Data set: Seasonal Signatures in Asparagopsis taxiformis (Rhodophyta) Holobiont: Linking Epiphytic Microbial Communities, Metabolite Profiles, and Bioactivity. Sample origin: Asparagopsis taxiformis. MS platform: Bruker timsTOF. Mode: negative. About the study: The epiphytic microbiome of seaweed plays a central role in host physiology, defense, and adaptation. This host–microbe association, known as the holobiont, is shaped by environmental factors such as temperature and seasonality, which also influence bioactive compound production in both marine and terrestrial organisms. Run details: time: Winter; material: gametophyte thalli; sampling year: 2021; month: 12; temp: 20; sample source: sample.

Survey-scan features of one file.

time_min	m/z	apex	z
12.21	690.7616	1.3e3	-
12.23	310.9355	2.7e3	-
12.23	562.8001	2.5e3	-
12.23	355.8736	2.5e3	-
12.23	641.7778	1.9e3	-
12.23	567.8016	1.7e3	-
12.23	401.3704	1.6e3	-
12.23	470.8416	1.4e3	-
12.24	482.8714	1.8e3	-
12.24	646.7863	1.5e3	-
12.24	381.8749	1.5e3	-
12.24	576.8068	1.1e3	-
12.26	166.9575	2.3e3	-
12.26	396.8620	2.1e3	-
12.26	364.8772	1.8e3	-
12.26	694.7598	1.5e3	-
12.26	668.7688	1.4e3	-
12.28	555.8087	1.7e3	-
12.28	638.7722	1.3e3	-
12.30	373.8856	2.1e3	-
12.30	246.9428	2.0e3	-
12.30	204.9709	1.9e3	-
12.30	160.9495	1.6e3	-
12.30	178.9632	1.4e3	-
12.30	385.8704	1.4e3	-
12.31	395.8508	1.7e3	-
12.31	351.8910	1.3e3	-
12.33	270.9430	2.4e3	-
12.35	564.7920	2.2e3	-
12.35	376.8660	2.0e3	-
12.35	604.7833	1.3e3	-
12.35	410.8624	1.1e3	-
12.36	402.8693	1.6e3	-
12.36	450.8317	1.2e3	-
12.38	449.8446	2.2e3	-
12.38	670.7561	1.6e3	-
12.38	142.9963	1.6e3	-
12.40	429.8480	1.5e3	-
12.40	323.8839	1.3e3	-
12.42	476.8368	2.0e3	-
12.43	428.8372	1.4e3	-
12.43	426.8414	1.3e3	-
12.47	304.9015	1.8e3	-
12.47	446.8409	1.4e3	-
12.47	492.8133	1.3e3	-
12.48	330.8802	2.5e3	-
12.48	393.8588	1.2e3	-
12.54	410.8631	1.3e3	-
12.60	452.8186	1.5e3	-
12.62	470.8339	1.3e3	-
12.64	158.9443	2.1e3	-
12.67	340.8775	1.3e3	-
12.71	388.8403	1.4e3	-
12.79	300.8854	1.5e3	-
12.83	198.9369	1.5e3	-
12.83	348.8464	1.3e3	-
12.95	220.9002	1.6e3	-
12.96	260.8930	2.6e3	-
12.98	198.9184	1.5e3	-
13.00	420.8259	1.2e3	-
13.07	270.9430	1.2e3	-
13.12	172.9585	1.5e3	-
13.17	217.0035	2.0e3	-
13.24	346.8489	1.2e3	-
13.27	142.9963	1.2e3	-
13.29	255.2336	1.2e3	-
13.43	142.9965	1.3e3	-
13.51	436.8435	1.8e3	-
13.53	246.9307	1.4e3	-
13.55	364.8736	1.6e3	-
13.55	198.9367	1.3e3	-
13.56	458.8286	1.6e3	-
13.58	304.9019	1.4e3	-
13.60	367.8825	1.5e3	-
13.65	456.8351	2.0e3	-
13.65	291.8965	1.2e3	-
13.67	270.9429	2.1e3	-
13.69	376.9071	1.8e3	-
13.71	407.0166	2.6e3	-
13.71	512.9809	1.9e3	-
13.71	341.0454	1.9e3	-
13.71	310.9356	1.7e3	-
13.71	321.0807	1.2e3	-
13.75	461.1155	2.2e3	-
13.75	246.9429	1.6e3	-
13.79	222.9155	2.7e3	-
13.79	204.9711	1.5e3	-
13.81	347.8872	1.6e3	-
13.81	612.7975	1.6e3	-
13.81	416.9000	1.4e3	-
13.83	500.8156	1.5e3	-
13.84	522.8070	1.4e3	-
13.86	434.8493	2.1e3	-
13.86	184.9683	1.4e3	-
13.86	546.8261	1.3e3	-
13.88	288.8879	2.3e3	-
13.90	209.1551	2.7e3	-
13.90	458.8282	1.4e3	-
13.91	166.9576	2.1e3	-
13.91	392.8555	1.8e3	-
13.93	284.8677	1.5e3	-
14.01	244.8753	2.8e3	-
14.01	171.1392	2.4e3	-
14.07	271.2284	1.7e3	-
14.11	178.9032	2.2e3	-
14.16	274.1818	2.8e3	-
14.25	489.2690	1.7e3	-
14.26	443.1419	1.8e3	-
14.28	367.1647	1.4e3	-
14.37	343.2675	1.8e3	-
14.37	119.9471	1.6e3	-
14.37	475.3856	1.4e3	-
14.37	835.5599	1.1e3	-
14.38	469.2394	2.0e3	-
14.40	327.1800	1.6e3	-
14.40	116.9623	1.3e3	-
14.42	409.2654	2.8e3	-
14.42	419.1523	2.2e3	-
14.42	184.8638	1.6e3	-
14.42	617.4831	1.6e3	-
14.43	225.1862	2.9e3	-
14.43	366.1658	2.8e3	-
14.43	519.3909	2.7e3	-
14.43	534.4088	1.9e3	-
14.43	702.5981	1.5e3	-
14.43	100.9337	1.4e3	-
14.45	467.2313	2.4e3	-
14.45	641.5729	2.1e3	-
14.45	678.5518	1.8e3	-
14.47	312.2912	1.6e3	-
14.47	449.2952	1.6e3	-
14.49	717.6001	2.7e3	-
14.49	453.2708	2.5e3	-
14.49	375.2939	2.1e3	-
14.49	701.5938	2.1e3	-
14.49	156.9551	1.9e3	-
14.50	213.1864	2.4e3	-
14.50	679.5481	1.8e3	-
14.52	718.5972	2.1e3	-
14.57	642.5759	1.3e3	-
14.59	690.2836	1.6e3	-
14.61	261.0599	1.5e3	-
14.62	465.2245	1.8e3	-
14.62	240.0792	1.7e3	-
14.68	221.0672	1.7e3	-
